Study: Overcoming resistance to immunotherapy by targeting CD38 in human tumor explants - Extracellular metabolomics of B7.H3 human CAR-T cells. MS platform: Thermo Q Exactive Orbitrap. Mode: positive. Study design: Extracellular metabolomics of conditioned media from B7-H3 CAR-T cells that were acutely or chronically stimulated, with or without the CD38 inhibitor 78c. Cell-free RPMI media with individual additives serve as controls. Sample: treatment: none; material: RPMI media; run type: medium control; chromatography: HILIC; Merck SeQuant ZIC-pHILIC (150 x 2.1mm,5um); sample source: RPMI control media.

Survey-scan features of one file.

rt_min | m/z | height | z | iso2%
6.35 | 388.190 | 4.5e5 | - | -
6.35 | 74.024 | 3.8e5 | - | -
6.37 | 208.118 | 2.1e6 | 1 | -
6.37 | 158.068 | 2.0e6 | - | -
6.37 | 134.032 | 9.1e5 | - | -
6.37 | 227.079 | 8.9e5 | - | -
6.37 | 177.103 | 8.1e5 | - | -
6.37 | 100.051 | 7.4e5 | - | -
6.37 | 205.089 | 6.8e5 | - | -
6.37 | 183.077 | 6.2e5 | - | -
6.37 | 107.066 | 6.0e5 | - | -
6.37 | 115.021 | 4.9e5 | - | -
6.37 | 237.196 | 4.0e5 | - | -
6.37 | 205.084 | 4.0e5 | - | -
6.39 | 184.108 | 3.6e6 | 1 | -
6.39 | 151.058 | 3.1e6 | - | -
6.39 | 120.066 | 2.8e6 | - | -
6.39 | 138.055 | 1.9e6 | 1 | -
6.39 | 188.063 | 9.6e5 | - | -
6.39 | 253.080 | 7.0e5 | - | -
6.39 | 136.031 | 4.1e5 | - | -
6.39 | 155.075 | 3.6e5 | - | -
6.41 | 213.087 | 1.4e6 | - | -
6.41 | 137.071 | 1.2e6 | - | -
6.41 | 205.082 | 5.4e5 | - | -
6.41 | 85.029 | 4.9e5 | - | -
6.43 | 150.064 | 1.9e6 | - | -
6.43 | 105.037 | 1.1e6 | - | -
6.43 | 187.072 | 4.8e5 | - | -
6.45 | 118.123 | 2.9e6 | - | -
6.45 | 133.036 | 5.2e5 | - | -
6.45 | 149.071 | 4.4e5 | - | -
6.45 | 208.108 | 4.4e5 | - | -
6.47 | 217.119 | 5.8e5 | - | -
6.47 | 107.061 | 4.3e5 | - | -
6.49 | 241.082 | 8.0e5 | - | -
6.49 | 213.124 | 6.2e5 | - | -
6.49 | 283.123 | 4.9e5 | - | -
6.49 | 236.078 | 3.7e5 | - | -
6.50 | 374.109 | 1.1e6 | - | -
6.50 | 253.109 | 1.0e6 | 1 | -
6.50 | 270.136 | 8.0e5 | - | -
6.50 | 151.123 | 4.0e5 | - | -
6.50 | 293.172 | 3.6e5 | - | -
6.52 | 90.092 | 3.2e6 | 1 | -
6.52 | 204.087 | 1.5e6 | - | -
6.52 | 323.183 | 1.0e6 | - | -
6.52 | 238.109 | 7.7e5 | - | -
6.52 | 273.108 | 7.5e5 | - | -
6.54 | 487.179 | 2.4e6 | 1 | -
6.54 | 221.113 | 1.4e6 | - | -
6.54 | 263.124 | 9.7e5 | - | -
6.54 | 275.091 | 7.7e5 | - | -
6.54 | 202.181 | 5.2e5 | - | -
6.54 | 373.113 | 5.0e5 | - | -
6.54 | 199.064 | 3.9e5 | - | -
6.54 | 282.049 | 3.9e5 | - | -
6.54 | 103.058 | 3.8e5 | - | -
6.56 | 130.050 | 3.2e6 | - | -
6.56 | 266.075 | 2.5e6 | - | -
6.56 | 213.099 | 1.5e6 | - | -
6.56 | 74.060 | 5.2e5 | - | -
6.56 | 296.135 | 3.7e5 | - | -
6.58 | 141.066 | 3.2e6 | - | -
6.58 | 90.055 | 3.1e6 | - | -
6.58 | 232.082 | 1.7e6 | 1 | -
6.58 | 178.123 | 9.1e5 | - | -
6.58 | 186.076 | 7.9e5 | - | -
6.58 | 147.077 | 6.2e5 | - | -
6.58 | 230.103 | 4.8e5 | - | -
6.58 | 130.061 | 4.5e5 | - | -
6.58 | 174.113 | 4.2e5 | - | -
6.62 | 189.087 | 8.7e5 | - | -
6.64 | 159.077 | 2.8e6 | 1 | -
6.64 | 261.108 | 1.2e6 | - | -
6.64 | 228.196 | 1.0e6 | - | -
6.64 | 178.108 | 5.8e5 | - | -
6.66 | 119.082 | 2.2e6 | - | -
6.66 | 239.139 | 2.0e6 | - | -
6.66 | 264.108 | 1.2e6 | 1 | -
6.66 | 269.125 | 7.7e5 | - | -
6.66 | 165.103 | 6.1e5 | - | -
6.66 | 205.132 | 3.8e5 | - | -
6.66 | 255.109 | 3.8e5 | - | -
6.68 | 245.113 | 2.6e6 | 1 | 6
6.68 | 172.133 | 2.1e6 | - | -
6.68 | 160.097 | 1.0e6 | - | -
6.68 | 222.097 | 6.2e5 | - | -
6.68 | 340.114 | 4.8e5 | - | -
6.68 | 126.055 | 4.5e5 | - | -
6.68 | 121.076 | 4.0e5 | - | -
6.68 | 222.088 | 3.6e5 | - | -
6.70 | 166.108 | 1.3e6 | - | -
6.74 | 101.071 | 1.4e6 | - | -
6.74 | 137.082 | 1.2e6 | - | -
6.74 | 127.087 | 9.6e5 | - | -
6.74 | 140.082 | 8.7e5 | - | -
6.74 | 111.055 | 8.5e5 | - | -
6.74 | 113.071 | 8.3e5 | - | -
6.74 | 353.117 | 7.6e5 | - | -
6.74 | 136.087 | 7.6e5 | - | -
6.74 | 110.072 | 7.5e5 | - | -
6.74 | 152.082 | 7.3e5 | - | -
6.74 | 170.081 | 7.2e5 | - | -
6.74 | 129.066 | 7.2e5 | - | -
6.74 | 102.066 | 7.2e5 | - | -
6.74 | 154.098 | 7.1e5 | - | -
6.74 | 179.093 | 6.9e5 | - | -
6.74 | 180.087 | 6.6e5 | - | -
6.74 | 130.098 | 5.3e5 | - | -
6.74 | 126.103 | 5.1e5 | - | -
6.74 | 115.087 | 4.8e5 | - | -
6.74 | 139.098 | 4.7e5 | - | -
6.74 | 207.124 | 4.7e5 | - | -
6.74 | 163.098 | 4.7e5 | - | -
6.74 | 89.071 | 4.6e5 | - | -
6.74 | 131.082 | 4.3e5 | - | -
6.74 | 200.103 | 4.2e5 | - | -
6.74 | 99.055 | 3.7e5 | - | -
6.74 | 128.082 | 3.5e5 | - | -
6.75 | 114.092 | 1.6e6 | - | -
6.75 | 276.090 | 7.1e5 | - | -
6.75 | 295.104 | 5.1e5 | - | -
6.75 | 154.087 | 5.0e5 | - | -
6.75 | 109.101 | 4.2e5 | - | -
6.75 | 261.121 | 4.0e5 | - | -
6.75 | 236.056 | 4.0e5 | - | -
6.75 | 230.096 | 3.9e5 | - | -
6.77 | 248.151 | 1.1e6 | 1 | -
6.77 | 286.105 | 1.0e6 | - | -
6.77 | 177.087 | 6.1e5 | - | -
6.79 | 186.160 | 1.4e6 | - | -
6.79 | 234.077 | 1.3e6 | 1 | -
6.79 | 155.107 | 3.5e5 | - | -
6.81 | 294.101 | 3.4e6 | - | -
6.81 | 214.119 | 1.4e6 | - | -
6.81 | 212.103 | 1.3e6 | 1 | -
6.81 | 263.076 | 6.6e5 | - | -
6.81 | 243.061 | 5.0e5 | - | -
6.83 | 158.154 | 1.8e6 | - | -
6.83 | 509.219 | 9.3e5 | 1 | -
6.85 | 134.081 | 1.5e6 | 1 | -
6.85 | 144.982 | 1.2e6 | - | -
6.85 | 237.087 | 1.1e6 | 1 | -
6.85 | 146.045 | 5.5e5 | - | -
6.85 | 177.095 | 4.2e5 | - | -
6.85 | 171.149 | 3.9e5 | - | -
6.87 | 188.056 | 4.6e5 | - | -
6.91 | 158.081 | 2.8e6 | 1 | -
6.91 | 267.145 | 5.6e5 | - | -
6.93 | 74.024 | 1.3e6 | - | -
6.93 | 127.050 | 1.2e6 | - | -
6.93 | 203.139 | 9.6e5 | - | -
6.95 | 202.119 | 3.4e6 | 1 | -
6.95 | 187.108 | 1.3e6 | 1 | -
6.95 | 156.077 | 7.8e5 | - | -
6.95 | 146.981 | 5.0e5 | - | -
6.95 | 168.139 | 4.7e5 | - | -
6.95 | 231.124 | 4.4e5 | - | -
6.95 | 150.076 | 3.9e5 | - | -
6.95 | 132.077 | 3.8e5 | - | -
6.97 | 158.118 | 2.5e6 | 1 | -
6.97 | 155.082 | 2.2e6 | 1 | -
6.97 | 275.124 | 1.4e6 | 1 | -
6.97 | 211.012 | 1.1e6 | - | -
6.97 | 116.107 | 9.5e5 | - | -
6.97 | 162.113 | 9.0e5 | - | -
6.97 | 125.035 | 8.9e5 | - | -
6.97 | 190.083 | 6.5e5 | - | -
6.97 | 687.216 | 6.3e5 | 1 | -
6.97 | 292.142 | 6.2e5 | - | -
6.97 | 107.967 | 6.1e5 | - | -
6.97 | 214.083 | 5.5e5 | - | -
6.97 | 225.135 | 4.6e5 | - | -
6.97 | 84.081 | 3.8e5 | - | -
6.97 | 276.119 | 3.7e5 | - | -
6.99 | 236.064 | 6.0e5 | - | -
6.99 | 333.091 | 5.7e5 | - | -
6.99 | 206.078 | 5.5e5 | - | -
6.99 | 186.040 | 4.2e5 | - | -
6.99 | 367.086 | 3.9e5 | - | -
7.01 | 233.113 | 1.6e6 | 1 | -
7.01 | 168.077 | 1.4e6 | - | -
7.01 | 144.102 | 1.0e6 | - | -
7.01 | 339.130 | 8.0e5 | - | -
7.01 | 129.102 | 5.3e5 | - | -
7.01 | 300.646 | 4.3e5 | - | -
7.01 | 413.142 | 3.8e5 | - | -
7.03 | 182.129 | 3.0e6 | 1 | -
7.03 | 291.640 | 2.1e6 | - | -
7.03 | 73.076 | 2.0e6 | - | -
7.03 | 186.088 | 1.8e6 | - | -
7.03 | 290.135 | 1.5e6 | 1 | -
7.03 | 173.092 | 1.2e6 | - | -
7.03 | 227.103 | 9.9e5 | - | -
7.03 | 328.160 | 6.9e5 | - | -
7.03 | 219.098 | 5.8e5 | - | -
7.03 | 97.076 | 5.1e5 | - | -
7.05 | 367.150 | 1.9e6 | 1 | -
7.05 | 287.088 | 5.9e5 | - | -
7.05 | 258.992 | 5.2e5 | - | -
7.05 | 216.087 | 4.1e5 | - | -
7.05 | 142.134 | 3.8e5 | - | -
7.07 | 244.118 | 1.0e6 | - | -
7.07 | 201.040 | 5.5e5 | - | -
7.07 | 181.053 | 3.8e5 | - | -
7.07 | 420.123 | 3.6e5 | - | -
7.08 | 325.039 | 6.2e5 | - | -
7.08 | 234.134 | 5.0e5 | - | -
7.08 | 432.087 | 4.3e5 | - | -
7.10 | 116.071 | 3.0e6 | - | -
7.10 | 174.014 | 2.3e6 | - | -
7.10 | 302.121 | 2.1e6 | - | -
7.10 | 253.067 | 1.4e6 | - | -
7.10 | 216.123 | 9.1e5 | - | -
7.10 | 384.113 | 6.3e5 | - | -
7.10 | 322.089 | 4.9e5 | - | -
7.12 | 141.066 | 3.1e6 | - | -
7.12 | 192.075 | 2.1e6 | - | -
7.12 | 171.077 | 1.9e6 | - | -
7.12 | 143.082 | 1.7e6 | - | -
7.12 | 410.105 | 1.5e6 | 1 | -
7.12 | 242.114 | 1.3e6 | - | -
7.12 | 188.103 | 1.2e6 | - | -
7.12 | 289.090 | 1.2e6 | - | -
7.12 | 198.088 | 1.2e6 | - | -
7.12 | 341.083 | 9.3e5 | - | -
7.12 | 303.057 | 8.1e5 | - | -
7.12 | 97.076 | 7.8e5 | - | -
7.12 | 152.032 | 6.9e5 | - | -
7.12 | 136.043 | 6.7e5 | - | -
7.12 | 272.136 | 5.6e5 | - | -
7.12 | 198.077 | 5.3e5 | - | -
7.12 | 244.129 | 5.3e5 | - | -
7.12 | 267.059 | 4.4e5 | - | -
7.12 | 209.092 | 3.9e5 | - | -
7.12 | 284.134 | 3.8e5 | - | -
7.12 | 240.171 | 3.6e5 | - | -
7.14 | 119.016 | 2.4e6 | - | -
7.14 | 201.087 | 2.3e6 | 1 | -
7.14 | 118.081 | 2.2e6 | - | -
7.14 | 119.084 | 2.1e6 | - | -
7.14 | 109.076 | 1.5e6 | - | -
7.14 | 295.129 | 1.3e6 | 1 | -
7.14 | 126.103 | 1.3e6 | - | -
7.14 | 123.055 | 1.2e6 | - | -
7.14 | 278.075 | 1.1e6 | - | -
7.14 | 160.097 | 1.1e6 | - | -
7.14 | 274.140 | 1.0e6 | - | -
7.14 | 175.108 | 8.9e5 | - | -
7.14 | 144.066 | 7.7e5 | - | -
7.14 | 184.072 | 7.6e5 | - | -
7.14 | 216.098 | 7.5e5 | - | -
7.14 | 238.083 | 7.4e5 | - | -
7.14 | 259.093 | 6.0e5 | - | -
7.14 | 214.071 | 5.5e5 | - | -
7.14 | 154.050 | 5.4e5 | - | -
7.14 | 110.072 | 5.0e5 | - | -
7.14 | 369.112 | 4.8e5 | - | -
7.14 | 196.108 | 4.7e5 | - | -
7.14 | 174.088 | 4.5e5 | - | -
7.14 | 121.076 | 4.4e5 | - | -
7.14 | 118.096 | 4.3e5 | - | -
7.14 | 109.040 | 4.1e5 | - | -
7.14 | 284.113 | 4.0e5 | - | -
7.14 | 286.033 | 4.0e5 | - | -
7.14 | 153.066 | 3.9e5 | - | -
7.16 | 171.090 | 2.8e6 | 1 | -
7.16 | 170.085 | 2.0e6 | - | -
7.16 | 118.053 | 1.3e6 | - | -
7.16 | 217.082 | 1.2e6 | - | -
7.16 | 395.098 | 9.7e5 | - | -
7.16 | 170.083 | 8.8e5 | - | -
7.16 | 398.141 | 8.7e5 | - | -
7.16 | 276.072 | 7.2e5 | - | -
7.16 | 170.035 | 5.0e5 | - | -
7.16 | 353.118 | 4.3e5 | - | -
7.16 | 358.125 | 4.3e5 | - | -
7.18 | 170.100 | 1.7e6 | - | -
7.18 | 170.118 | 1.6e6 | - | -
7.18 | 170.099 | 1.2e6 | - | -
7.18 | 283.117 | 1.1e6 | 1 | -
7.18 | 123.097 | 9.0e5 | - | -
7.18 | 317.098 | 5.5e5 | - | -
7.18 | 397.093 | 4.7e5 | - | -
7.18 | 220.082 | 4.3e5 | - | -
7.18 | 100.076 | 3.7e5 | - | -
7.18 | 310.125 | 3.7e5 | - | -
7.20 | 159.113 | 2.6e6 | 1 | -
7.20 | 72.084 | 6.2e5 | - | -
7.20 | 224.039 | 5.9e5 | - | -
7.20 | 80.050 | 5.5e5 | - | -
7.20 | 170.153 | 5.1e5 | - | -
7.20 | 96.068 | 4.1e5 | - | -
7.20 | 174.113 | 3.6e5 | - | -
7.22 | 96.081 | 2.3e6 | - | -
7.22 | 267.123 | 7.5e5 | - | -
7.22 | 402.212 | 4.7e5 | - | -
7.22 | 215.103 | 4.5e5 | - | -
7.22 | 288.203 | 4.5e5 | - | -
7.22 | 145.097 | 3.9e5 | - | -
7.24 | 156.102 | 3.0e6 | - | -
7.24 | 103.039 | 1.2e6 | - | -
7.24 | 303.082 | 1.2e6 | - | -
7.24 | 118.093 | 6.9e5 | - | -
7.24 | 72.083 | 6.1e5 | - | -
7.24 | 356.218 | 5.6e5 | - | -
7.26 | 84.045 | 1.6e6 | - | -
7.26 | 242.102 | 9.9e5 | - | -
7.26 | 85.029 | 7.2e5 | - | -
7.26 | 288.119 | 5.9e5 | - | -
7.26 | 382.097 | 4.8e5 | - | -
7.26 | 246.153 | 4.4e5 | - | -
7.28 | 127.050 | 2.0e6 | - | -
7.28 | 90.055 | 8.1e5 | - | -
7.28 | 232.118 | 7.8e5 | - | -
7.28 | 165.114 | 5.4e5 | - | -
7.29 | 116.063 | 2.0e6 | - | -
7.29 | 300.105 | 1.2e6 | - | -
7.29 | 120.061 | 5.3e5 | - | -
7.31 | 116.037 | 3.0e6 | - | -
7.31 | 116.082 | 1.2e6 | - | -
7.31 | 116.055 | 5.6e5 | - | -
7.31 | 119.079 | 4.1e5 | - | -
7.33 | 116.103 | 3.6e6 | - | -
7.33 | 75.076 | 2.8e6 | - | -
7.33 | 245.150 | 2.5e6 | - | -
7.33 | 327.159 | 8.7e5 | - | -
7.33 | 245.125 | 6.4e5 | - | -
7.35 | 368.167 | 9.2e5 | 1 | -
7.35 | 231.077 | 5.9e5 | - | -
7.39 | 160.035 | 1.1e6 | - | -
7.39 | 221.092 | 6.6e5 | - | -
7.39 | 161.056 | 5.5e5 | - | -
7.39 | 121.088 | 5.4e5 | - | -
7.39 | 310.113 | 5.2e5 | - | -
7.39 | 220.093 | 4.9e5 | - | -
7.41 | 241.155 | 3.6e6 | 1 | -
7.41 | 121.081 | 3.1e6 | - | -
7.41 | 71.069 | 1.8e6 | - | -
7.41 | 231.134 | 1.1e6 | - | -
7.41 | 194.048 | 3.7e5 | - | -
7.43 | 229.130 | 6.6e5 | - | -
7.43 | 368.109 | 3.9e5 | - | -
7.45 | 116.059 | 1.4e6 | - | -
7.45 | 116.088 | 7.3e5 | - | -
7.47 | 116.077 | 2.5e6 | - | -
7.47 | 157.097 | 2.4e6 | - | -
7.47 | 126.092 | 4.8e5 | - | -
7.47 | 372.140 | 4.8e5 | - | -
7.47 | 187.144 | 4.1e5 | - | -
7.51 | 279.059 | 7.9e5 | - | -
7.52 | 257.077 | 2.3e6 | - | -
7.52 | 378.140 | 1.6e6 | 1 | -
7.52 | 184.061 | 1.1e6 | - | -
7.52 | 253.046 | 4.5e5 | - | -
7.52 | 257.124 | 4.3e5 | - | -
7.54 | 130.068 | 1.7e6 | - | -
7.54 | 278.076 | 3.9e5 | - | -
7.56 | 203.103 | 2.9e6 | 1 | -
7.56 | 166.098 | 2.2e6 | - | -
7.56 | 182.092 | 2.2e6 | - | -
7.56 | 122.081 | 1.8e6 | - | -
7.56 | 170.129 | 1.5e6 | - | -
7.56 | 73.076 | 1.4e6 | - | -
7.56 | 226.045 | 1.3e6 | - | -
7.56 | 175.072 | 9.5e5 | - | -
7.56 | 269.075 | 8.1e5 | - | -
7.56 | 148.087 | 6.9e5 | - | -
7.56 | 184.072 | 6.5e5 | - | -
7.56 | 211.072 | 5.6e5 | - | -
7.56 | 217.118 | 4.3e5 | - | -
7.56 | 142.134 | 4.0e5 | - | -
7.56 | 292.103 | 3.9e5 | - | -
7.58 | 184.108 | 3.1e6 | 1 | -
7.58 | 182.088 | 1.8e6 | - | -
7.58 | 275.088 | 1.8e6 | - | -
7.58 | 257.090 | 1.5e6 | - | -
7.58 | 366.116 | 1.2e6 | 1 | -
7.58 | 91.054 | 1.2e6 | - | -
7.58 | 113.035 | 6.4e5 | - | -
7.58 | 172.108 | 6.4e5 | - | -
7.58 | 186.160 | 4.2e5 | - | -
7.58 | 289.073 | 4.0e5 | - | -
7.58 | 243.098 | 3.9e5 | - | -
7.58 | 173.129 | 3.7e5 | - | -
7.60 | 575.131 | 3.4e6 | - | -
7.60 | 444.151 | 2.5e6 | 1 | -
7.60 | 264.079 | 1.9e6 | - | -
7.60 | 285.058 | 1.5e6 | - | -
7.60 | 115.039 | 1.2e6 | - | -
7.60 | 223.108 | 1.1e6 | - | -
7.60 | 164.071 | 7.6e5 | - | -
7.60 | 187.225 | 7.5e5 | - | -
7.60 | 160.108 | 6.3e5 | - | -
7.60 | 137.073 | 4.6e5 | - | -
7.60 | 597.112 | 4.5e5 | - | -
7.60 | 150.103 | 3.8e5 | - | -
7.60 | 260.059 | 3.7e5 | - | -
7.62 | 183.078 | 1.8e6 | - | -
